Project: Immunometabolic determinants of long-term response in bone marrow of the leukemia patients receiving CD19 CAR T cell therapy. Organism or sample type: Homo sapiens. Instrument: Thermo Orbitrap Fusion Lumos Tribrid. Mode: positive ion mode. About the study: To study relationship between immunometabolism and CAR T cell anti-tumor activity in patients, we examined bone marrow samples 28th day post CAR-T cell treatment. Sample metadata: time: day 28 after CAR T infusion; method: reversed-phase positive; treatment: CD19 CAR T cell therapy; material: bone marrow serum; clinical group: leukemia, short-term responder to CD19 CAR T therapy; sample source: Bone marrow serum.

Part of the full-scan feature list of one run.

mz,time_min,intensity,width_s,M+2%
518.375,11.93,1.6e6,3,-
502.338,11.93,7.5e5,34,-
402.212,11.93,7.5e5,6,-
344.207,11.94,1.9e6,69,-
458.275,11.94,1.2e6,37,-
372.238,11.94,1.2e6,26,-
779.948,11.94,7.6e5,12,-
341.157,11.94,7.6e5,7,-
934.639,11.95,2.5e6,3,-
670.440,11.95,1.5e6,4,-
817.773,11.95,1.3e6,2,-
625.382,11.95,1.2e6,4,-
779.545,11.95,9.5e5,15,-
748.523,11.95,9.1e5,18,-
408.259,11.95,8.6e5,21,-
402.285,11.95,8.4e5,30,-
472.291,11.95,8.4e5,33,-
428.264,11.95,7.7e5,16,-
347.226,11.95,7.4e5,27,-
545.418,11.95,6.8e5,16,-
750.530,11.96,1.1e6,9,-
536.165,11.96,1.1e6,6,-
512.286,11.96,8.1e5,57,-
721.510,11.96,7.9e5,13,-
518.296,11.96,7.4e5,32,-
730.115,11.96,7.2e5,17,-
100.011,11.99,5.8e6,14,-
459.302,12.01,3.8e6,3,-
476.327,12.01,1.4e6,3,-
537.192,12.01,9.2e5,8,-
597.449,12.03,1.7e6,5,-
620.525,12.03,8.2e5,4,-
592.494,12.04,7.9e5,3,-
712.504,12.04,7.0e5,6,-
534.370,12.05,1.5e6,3,-
489.313,12.05,1.4e6,3,-
141.983,12.05,3.5e6,5,-
802.567,12.05,7.4e5,7,-
281.247,12.08,2.6e6,11,-
299.258,12.08,2.2e6,10,-
642.567,12.08,2.0e6,12,-
317.269,12.08,8.0e5,11,-
178.287,12.09,2.2e6,5,-
597.509,12.09,1.0e6,15,-
141.983,12.10,2.8e6,23,-
568.427,12.11,1.1e6,3,-
643.570,12.11,9.4e5,12,-
621.497,12.12,1.4e6,11,-
534.327,12.12,8.5e5,35,-
684.203,12.12,8.3e5,12,-
614.535,12.14,2.6e6,8,-
138.091,12.15,2.0e6,34,-
641.473,12.15,7.7e5,11,-
145.985,12.15,7.3e5,56,-
578.486,12.15,6.8e5,8,-
620.494,12.16,5.8e6,12,-
510.488,12.17,1.3e6,4,-
111.092,12.19,1.6e6,5,-
112.087,12.19,1.3e6,3,-
111.020,12.20,5.3e6,9,-
100.011,12.20,3.8e6,3,-
927.268,12.20,1.0e6,9,-
263.237,12.20,9.6e5,11,-
575.467,12.21,2.9e6,3,-
706.496,12.21,2.8e6,7,-
597.449,12.21,2.7e6,3,-
711.521,12.21,1.7e6,9,-
592.494,12.21,1.3e6,3,-
620.524,12.21,1.1e6,3,-
557.456,12.21,8.6e5,4,-
608.395,12.21,2.8e6,7,-
551.328,12.21,2.3e6,7,-
495.265,12.21,1.2e6,7,-
721.507,12.22,8.6e5,8,-
685.435,12.23,5.8e6,9,17
681.484,12.23,5.2e6,9,-
736.543,12.23,3.7e6,9,-
924.269,12.23,2.5e6,9,78
1370.955,12.23,1.7e6,5,48
952.300,12.23,7.0e5,9,-
1342.925,12.24,1.2e6,5,43
850.250,12.25,4.7e6,6,67
730.245,12.25,3.6e6,3,42
355.070,12.25,1.6e6,3,-
878.282,12.25,1.4e6,6,64
429.089,12.25,1.0e6,4,-
445.120,12.25,9.2e5,5,-
371.101,12.25,8.4e5,4,-
552.333,12.25,7.9e5,8,-
707.168,12.25,7.1e5,2,-
953.301,12.25,6.8e5,9,-
178.289,12.26,2.5e6,6,-
926.605,12.26,9.5e5,9,-
637.469,12.27,1.2e6,3,-
659.482,12.27,8.4e5,3,-
593.442,12.29,1.0e6,3,-
615.456,12.29,9.6e5,5,-
430.380,12.31,1.3e6,6,-
571.429,12.31,8.9e5,3,-
549.416,12.31,7.7e5,5,-
579.498,12.32,1.6e6,7,-
429.373,12.32,1.1e6,6,-
561.487,12.33,8.7e5,29,-
527.403,12.33,8.1e5,3,-
599.465,12.34,1.7e6,15,-
139.988,12.35,5.4e6,18,-
128.107,12.37,8.3e5,52,-
321.315,12.38,1.1e6,5,-
586.438,12.40,8.6e5,5,-
564.644,12.42,1.6e6,8,-
111.092,12.42,1.0e6,4,-
178.290,12.48,2.0e6,4,-
582.593,12.55,1.4e6,6,-
559.517,12.55,1.3e6,12,-
282.279,12.55,6.7e5,12,-
123.080,12.59,5.5e6,27,-
178.287,12.62,1.3e6,5,-
334.186,12.65,1.4e6,25,-
377.167,12.65,1.3e6,49,-
603.496,12.65,1.1e6,10,-
395.168,12.65,8.2e5,16,-
139.112,12.65,7.7e5,30,-
600.468,12.65,7.4e5,14,-
195.138,12.65,7.0e5,32,-
511.251,12.65,7.0e5,31,-
353.157,12.66,1.6e6,26,-
436.254,12.66,8.4e5,16,-
593.476,12.66,7.8e5,3,-
467.225,12.66,7.3e5,20,-
1295.363,12.68,2.0e6,30,95
383.168,12.68,8.7e5,30,-
575.465,12.68,8.2e5,7,-
811.787,12.68,8.1e5,17,-
155.107,12.68,7.4e5,28,-
579.460,12.68,7.2e5,8,-
1221.344,12.69,9.2e5,22,-
613.481,12.69,8.7e5,4,-
453.210,12.69,7.6e5,26,-
1146.326,12.69,7.6e5,25,-
601.480,12.70,1.9e6,8,-
125.090,12.70,1.7e6,2,-
1222.343,12.70,1.1e6,23,-
1294.362,12.71,1.8e6,32,-
378.212,12.71,1.6e6,35,-
348.202,12.71,1.5e6,39,-
183.102,12.71,1.0e6,20,-
469.241,12.71,8.1e5,26,-
297.132,12.71,7.7e5,26,-
169.086,12.72,1.7e6,24,-
409.184,12.72,8.1e5,23,-
109.065,12.72,7.4e5,21,-
281.247,12.72,7.2e5,10,-
269.100,12.73,2.2e6,39,-
363.220,12.73,7.9e5,3,-
647.458,12.73,7.2e5,11,-
804.817,12.74,1.1e6,33,-
591.460,12.74,1.0e6,4,-
269.138,12.74,7.6e5,34,-
617.475,12.74,1.0e6,10,-
1220.344,12.74,6.8e5,29,-
295.116,12.75,1.5e6,26,-
1298.360,12.75,1.4e6,19,-
139.075,12.75,1.3e6,34,-
1148.325,12.75,1.1e6,20,-
193.122,12.75,9.0e5,14,-
771.795,12.75,8.9e5,17,-
267.159,12.75,8.7e5,25,-
379.173,12.75,8.6e5,32,-
323.184,12.75,7.2e5,25,-
285.095,12.75,6.9e5,33,-
283.154,12.75,6.7e5,32,-
274.165,12.76,1.5e6,30,-
411.199,12.76,1.2e6,26,-
309.131,12.76,1.1e6,29,-
341.157,12.76,9.9e5,20,-
294.134,12.76,9.2e5,26,-
119.085,12.76,9.1e5,22,-
805.820,12.76,7.8e5,30,-
281.137,12.76,7.3e5,27,-
495.257,12.76,7.2e5,21,-
397.183,12.77,1.2e6,28,-
455.225,12.77,9.8e5,25,-
341.195,12.77,9.0e5,24,-
339.178,12.77,7.6e5,26,-
1147.327,12.77,7.6e5,23,-
323.147,12.78,1.6e6,33,-
483.257,12.78,7.5e5,31,-
439.194,12.78,6.8e5,25,-
395.205,12.81,1.1e6,27,-
339.141,12.81,1.0e6,27,-
1072.309,12.82,1.0e6,15,-
367.173,12.83,1.3e6,32,-
1223.343,12.83,8.3e5,19,-
421.220,12.83,8.1e5,8,-
423.236,12.83,7.4e5,28,-
381.189,12.84,1.7e6,33,-
311.147,12.84,1.4e6,17,-
325.163,12.84,1.2e6,23,-
441.210,12.84,7.9e5,20,-
279.120,12.84,7.8e5,15,-
